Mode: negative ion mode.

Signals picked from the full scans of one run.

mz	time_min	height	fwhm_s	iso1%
346.052	1.33	6.8e1	3	-
337.075	1.36	2.5e2	5	-
390.051	1.36	7.4e1	4	-
167.020	1.39	1.1e2	5	-
359.995	1.43	1.7e2	7	-
160.006	1.44	5.2e1	8	-
358.987	1.45	2.6e2	9	-
344.031	1.45	1.6e2	9	15
565.048	1.45	5.4e1	11	-
669.077	1.45	5.3e1	6	33
308.076	1.45	8.2e1	8	-
637.111	1.45	6.5e1	5	-
611.147	1.45	5.9e1	11	-
404.045	1.45	5.2e1	5	-
360.993	1.45	4.6e1	9	-
288.067	1.46	9.4e1	6	-
651.112	1.46	8.9e1	6	-
338.065	1.46	6.7e1	5	19
306.071	1.47	9.3e2	8	-
666.069	1.47	3.2e2	7	54
254.078	1.47	1.5e2	8	-
143.045	1.47	9.8e1	8	-
128.034	1.47	7.6e1	8	-
179.045	1.47	6.7e1	8	-
764.040	1.47	4.9e1	8	-
272.088	1.48	2.5e2	9	-
307.081	1.48	1.4e2	7	-
764.026	1.48	4.6e1	6	-
781.079	1.49	1.1e2	9	38
210.087	1.49	7.9e1	8	-
969.181	1.50	6.7e1	4	-
796.035	1.52	8.3e1	3	-
540.052	1.53	2.9e2	5	25
1180.176	1.53	1.1e2	6	46
1180.166	1.54	1.1e2	7	-
1099.149	1.55	9.2e1	5	41
571.956	1.56	5.6e1	3	-
506.961	1.60	5.0e1	12	-
914.037	1.61	9.9e1	5	77
534.959	1.62	1.8e2	10	32
440.046	1.62	1.8e2	6	-
1024.985	1.62	6.1e1	5	-
911.040	1.62	7.6e2	8	34
925.997	1.62	3.7e2	7	37
436.533	1.62	1.7e2	5	-
373.047	1.62	1.4e2	5	-
897.057	1.62	1.2e2	8	-
1363.041	1.62	1.2e2	5	-
895.072	1.62	1.2e2	6	-
421.017	1.62	7.8e1	7	-
1800.108	1.62	4.7e1	3	-
437.043	1.63	2.2e3	10	-
438.029	1.63	2.1e3	11	-
372.039	1.63	7.8e2	8	15
873.085	1.63	4.1e2	6	34
439.043	1.63	3.0e2	13	-
436.664	1.63	2.9e2	4	-
515.996	1.63	1.3e2	5	22
1363.055	1.63	1.2e2	5	132
1023.967	1.63	8.9e1	6	-
1025.968	1.63	5.1e1	6	-
506.970	1.64	5.0e1	6	-
436.002	1.65	4.2e3	8	-
586.919	1.65	8.9e1	9	-
895.059	1.67	1.1e2	3	-
604.961	1.67	2.0e2	4	28
488.952	1.67	6.6e1	11	26
590.004	1.69	8.7e1	6	-
605.973	1.69	5.8e1	5	-
452.036	1.75	5.3e1	6	-
631.176	1.78	5.8e1	3	-
631.164	1.78	6.0e1	4	-
598.085	1.80	8.5e1	4	19
330.122	1.84	9.1e1	4	-
763.209	1.87	2.9e2	4	30
709.114	1.89	9.0e1	4	-
306.077	1.89	5.6e1	3	-
180.066	1.89	5.0e1	4	-
611.137	1.89	2.1e3	4	26
664.051	1.89	2.2e2	4	-
665.056	1.89	2.2e2	4	33
709.101	1.89	8.1e1	3	-
631.165	1.89	7.9e1	3	-
344.035	1.89	6.8e1	3	-
711.083	1.89	4.6e1	4	-
649.095	1.90	8.5e1	5	-
1062.204	1.90	7.5e1	3	-
513.143	1.91	2.8e2	5	-
326.114	1.93	5.2e1	4	-
645.188	1.97	1.8e2	4	30
515.158	1.97	1.6e2	4	25
763.209	1.98	2.5e2	3	26
548.975	2.00	1.6e2	4	28
939.072	2.00	6.8e1	3	-
452.048	2.01	9.5e2	4	20
451.057	2.01	9.5e2	4	-
386.059	2.01	2.0e2	3	17
954.032	2.01	6.7e1	3	-
901.111	2.01	5.9e1	4	-
647.200	2.02	1.6e2	5	22
685.179	2.05	1.8e2	4	33
568.082	2.06	2.3e2	3	21
645.185	2.10	1.6e2	4	23
137.009	2.11	5.1e1	9	-
611.144	2.16	7.1e1	13	-
340.128	2.19	1.3e2	3	-
500.139	2.23	1.6e2	3	-
643.111	2.29	1.6e2	4	-
436.040	2.29	5.2e1	10	-
372.041	2.30	1.9e2	4	-
325.104	2.30	8.9e1	4	21
590.031	2.31	9.6e1	3	-
536.107	2.32	1.1e3	3	23
589.024	2.32	1.1e2	2	-
476.139	2.32	7.5e1	3	-
137.009	2.37	4.7e1	17	-
418.083	2.38	3.2e2	3	-
464.069	2.38	9.1e2	4	20
224.054	2.41	2.3e2	3	-
208.061	2.43	1.0e2	3	-
341.091	2.44	8.8e1	4	-
303.071	2.46	3.2e2	2	-
401.991	2.46	7.8e1	3	-
309.116	2.50	2.5e2	3	-
164.070	2.56	8.4e1	3	-
147.043	2.56	4.7e1	3	-
406.021	2.58	1.8e3	3	-
463.046	2.58	5.3e2	3	20
408.028	2.58	3.9e2	3	18
407.033	2.58	3.5e2	3	-
479.039	2.58	2.7e2	4	-
477.026	2.59	2.5e2	3	30
422.023	2.59	2.4e2	4	-
382.101	2.65	1.1e2	3	-
341.091	2.65	8.6e1	3	-
315.073	2.66	1.3e2	3	-
374.058	2.67	2.0e2	3	16
322.096	2.68	8.5e1	3	-
138.055	2.77	1.2e2	3	-
404.005	2.83	1.5e2	4	-
479.086	2.86	7.7e2	3	-
480.082	2.86	6.7e2	2	-
414.090	2.86	7.8e1	2	-
353.097	2.87	6.7e1	3	-
197.044	2.87	6.6e1	2	-
359.098	2.87	5.7e1	3	-
593.164	2.91	6.0e1	4	-
432.102	2.93	8.0e1	3	-
568.082	2.94	7.9e1	2	-
727.189	2.97	5.3e2	4	35
863.079	3.10	2.8e2	4	37
814.053	3.10	1.4e2	4	44
898.008	3.10	9.0e1	2	78
1287.133	3.10	6.7e1	4	-
1736.110	3.10	5.8e1	3	-
886.148	3.10	5.5e1	5	-
421.044	3.11	3.9e3	5	-
422.033	3.11	3.8e3	3	-
420.669	3.11	2.8e3	2	-
841.093	3.11	2.6e3	3	31
420.523	3.11	2.1e3	3	7
500.000	3.11	1.9e3	3	15
420.349	3.11	8.9e2	2	-
894.007	3.11	8.6e2	4	34
1315.062	3.11	8.3e2	3	111
761.140	3.11	3.8e2	3	30
423.049	3.11	3.8e2	5	-
921.052	3.11	3.5e2	2	34
178.036	3.11	2.3e2	3	-
259.011	3.11	2.0e2	3	-
424.038	3.11	1.9e2	6	27
421.347	3.11	1.8e2	2	-
845.097	3.11	1.4e2	3	-
274.989	3.11	1.2e2	4	-
290.984	3.11	1.1e2	4	-
1322.062	3.11	9.3e1	2	-
991.975	3.11	9.3e1	2	71
422.353	3.11	9.2e1	2	-
419.403	3.11	8.5e1	5	-
257.997	3.11	7.7e1	2	-
892.014	3.11	7.2e1	4	-
1738.115	3.11	6.8e1	3	74
880.067	3.11	6.8e1	5	-
974.966	3.11	6.1e1	2	73
973.960	3.11	5.9e1	2	-
582.102	3.11	5.3e1	4	-
1324.074	3.11	5.0e1	4	-
1279.183	3.11	4.8e1	2	-
974.162	3.11	4.7e1	3	-
865.064	3.12	2.8e2	5	31
452.022	3.12	1.2e2	4	-
881.057	3.12	7.1e1	5	-
579.966	3.12	6.6e1	3	-
879.051	3.13	1.8e2	5	-
490.969	3.14	5.9e1	5	-
518.965	3.15	2.9e2	6	22
436.040	3.15	6.7e2	8	18
797.096	3.15	2.7e2	2	37
323.127	3.16	1.2e3	3	-
324.138	3.16	2.2e2	3	-
285.054	3.20	1.1e3	3	-
286.064	3.20	2.2e2	3	-
624.044	3.20	1.2e2	2	-
384.986	3.20	1.0e2	3	-
153.018	3.20	8.7e1	3	-
625.050	3.20	8.0e1	2	-
429.981	3.21	1.1e2	4	-
152.011	3.21	6.6e1	3	-
371.098	3.21	6.6e1	4	-
203.082	3.22	7.5e1	5	-
137.014	3.23	6.8e1	3	-
551.176	3.31	1.6e2	3	32
165.054	3.36	5.0e1	2	-
591.020	3.37	2.3e2	2	-
593.025	3.37	5.7e1	3	-
493.092	3.38	2.4e3	2	-
494.099	3.38	2.2e3	3	-
496.104	3.38	1.5e2	3	-
985.217	3.38	1.2e2	2	-
962.144	3.38	8.5e1	2	-
1038.116	3.38	8.4e1	3	-
940.162	3.39	6.6e2	3	39
428.105	3.39	2.7e2	2	-
993.069	3.39	2.5e2	3	42
572.060	3.39	2.1e2	3	-
860.204	3.39	1.5e2	2	-
448.043	3.40	3.1e3	2	-
815.154	3.40	7.0e2	3	40
895.110	3.40	6.3e2	3	38
447.551	3.40	5.8e2	2	-
948.024	3.40	5.1e2	3	-
450.049	3.40	4.2e2	4	-
479.044	3.40	3.3e2	4	22
527.011	3.40	2.8e2	3	-
919.080	3.40	1.5e2	4	-
1024.173	3.40	1.3e2	3	-
927.106	3.40	1.1e2	3	-
1441.128	3.40	1.1e2	2	-
259.013	3.40	1.0e2	3	-
933.066	3.40	9.1e1	3	-
1398.104	3.40	8.6e1	3	-
576.112	3.40	8.0e1	3	32
248.848	3.40	8.0e1	2	-
898.109	3.40	6.3e1	2	-
241.002	3.40	5.0e1	3	-
952.028	3.40	4.9e1	4	-
921.067	3.40	4.6e1	3	-
447.686	3.41	8.7e2	3	-
388.073	3.41	4.3e2	3	19
950.025	3.41	1.4e2	3	-
463.050	3.41	1.3e2	5	-
290.987	3.41	7.2e1	4	-
445.037	3.41	6.8e1	4	-
1400.096	3.41	5.1e1	3	-
1047.001	3.41	4.7e1	3	-
517.983	3.42	4.6e1	4	-
545.972	3.42	2.0e2	4	-
451.052	3.43	2.6e2	6	21
137.019	3.43	1.0e2	2	-
223.058	3.44	7.1e2	3	-
385.114	3.44	2.2e2	3	-
530.036	3.44	9.6e1	2	-
771.225	3.44	7.9e1	2	-
267.088	3.49	5.1e1	3	-
137.009	3.50	4.7e1	2	-
436.038	3.51	5.8e1	9	21
388.075	3.52	2.7e2	4	18
446.118	3.54	1.0e2	4	-
247.062	3.54	7.6e1	4	-
755.199	3.56	2.7e2	4	-
455.096	3.56	5.5e1	9	-
521.201	3.68	8.1e1	3	-
683.249	3.69	4.8e1	4	-
508.093	3.70	7.6e1	3	-
351.120	3.72	1.6e2	2	-
838.132	3.74	2.3e2	3	77
837.170	3.74	1.4e2	3	-
385.112	3.74	8.0e1	7	-
739.201	3.75	4.9e3	3	32
1133.300	3.75	2.1e2	3	51
792.114	3.75	1.0e2	3	-
223.060	3.75	1.0e2	3	-
857.143	3.75	8.0e1	3	-
1085.295	3.75	3.1e2	2	62
435.066	3.80	9.7e2	3	-
436.057	3.80	9.4e2	3	17
450.054	3.80	7.5e2	4	18
422.051	3.81	1.6e3	2	-
423.064	3.81	3.4e2	2	-
424.060	3.81	2.5e2	3	14
365.149	3.81	5.9e1	3	-
811.297	3.82	6.6e1	4	52
870.149	3.83	8.8e1	5	-
820.162	3.83	6.2e1	3	-
526.040	3.83	5.4e1	4	-
310.093	3.83	4.7e1	3	-
386.110	3.84	1.9e3	2	-
205.043	3.84	1.4e3	3	-
223.056	3.84	1.3e3	4	-
824.144	3.84	8.9e2	4	46
247.059	3.84	6.9e2	5	-
1210.268	3.84	6.5e2	3	86
387.122	3.84	4.1e2	3	-
871.157	3.84	3.8e2	3	43
206.055	3.84	2.9e2	4	-
772.230	3.84	2.7e2	2	-
325.093	3.84	2.4e2	3	-
265.073	3.84	2.4e2	4	-
1597.390	3.84	1.7e2	3	-
295.083	3.84	1.1e2	4	-
795.192	3.84	9.3e1	3	-
367.103	3.84	6.1e1	3	-
855.180	3.84	4.8e1	3	-
190.024	3.85	3.6e2	4	-
164.047	3.85	2.0e2	3	-
224.065	3.85	2.0e2	4	-
769.219	3.85	1.9e2	3	51
551.176	3.85	1.5e2	5	29
607.164	3.85	9.5e1	3	-
875.152	3.85	9.0e1	3	-
473.087	3.85	8.5e1	3	-
501.076	3.85	8.2e1	5	51
822.157	3.85	8.0e1	3	-
179.069	3.85	7.9e1	3	-
427.104	3.85	6.7e1	4	-
530.035	3.86	4.5e2	5	54
221.079	3.86	6.0e1	4	-
581.186	3.87	1.1e2	2	-
717.104	3.87	5.5e1	2	-
468.153	3.88	1.7e2	3	-
431.192	3.88	1.7e2	3	-
700.223	3.88	6.7e1	3	-
232.072	3.89	2.6e2	3	-
233.071	3.89	1.6e2	3	-
755.196	3.90	1.8e2	5	-
478.060	3.92	1.1e3	4	-
479.059	3.92	1.0e3	3	-
575.979	3.92	2.2e2	3	29
493.063	3.92	1.3e2	3	-
873.159	3.92	8.6e1	4	-
525.052	3.92	8.3e1	3	-
511.057	3.92	5.8e1	4	-
509.051	3.93	2.0e2	4	-
510.061	3.93	7.2e1	4	-
481.058	3.94	3.5e2	4	26
1029.250	3.95	8.0e1	4	-
389.122	3.96	3.7e2	3	25
551.176	3.96	2.9e2	3	26
341.105	3.96	8.6e1	3	-
990.208	3.97	5.3e1	3	-
386.116	3.97	6.0e2	3	25
224.066	3.97	7.8e1	3	-
530.038	3.97	7.4e1	3	-
325.097	3.97	7.0e1	5	-
385.100	3.98	2.2e3	2	-
205.048	3.98	6.4e2	3	-
609.144	3.98	5.6e2	3	28
223.060	3.98	5.3e2	3	-
824.145	3.98	4.3e2	2	60
484.032	3.98	2.8e2	2	-
190.027	3.98	1.1e2	3	-
265.072	3.98	8.4e1	3	-
164.047	3.98	8.1e1	4	-
439.031	3.98	6.3e1	4	-
681.237	3.99	3.3e2	3	39
519.185	3.99	3.1e2	3	-
474.006	3.99	6.1e1	4	-
357.137	4.00	7.9e1	3	-
734.154	4.00	5.9e1	2	59
485.107	4.02	1.2e2	3	-
223.133	4.02	7.2e1	3	-
667.190	4.02	6.7e1	6	-
431.189	4.03	7.5e2	3	25
385.184	4.03	4.9e2	3	-
484.103	4.03	1.7e2	3	-
352.102	4.03	1.5e2	3	-
433.203	4.03	9.9e1	3	-
153.093	4.03	7.4e1	3	-
389.124	4.03	3.1e2	3	-
193.051	4.03	1.8e2	4	15
650.094	4.03	1.0e2	4	32
161.044	4.03	5.1e1	5	-
369.083	4.04	3.1e2	4	-
195.066	4.04	8.4e1	3	-
755.200	4.11	2.1e2	4	38
533.168	4.13	9.0e1	3	-
648.157	4.15	9.9e1	4	34
1342.333	4.15	5.4e1	3	55
825.244	4.16	1.1e2	4	-
648.666	4.16	5.9e1	3	57
352.101	4.17	3.1e2	3	-
369.084	4.17	1.4e2	3	18
137.009	4.17	4.6e1	41	-
130.087	4.19	1.3e2	4	18
172.096	4.19	1.0e2	4	-
402.092	4.19	7.3e1	2	-
659.120	4.19	4.2e2	3	29
513.208	4.20	2.2e2	4	20
209.045	4.20	8.5e1	3	-
533.163	4.20	8.4e1	3	-
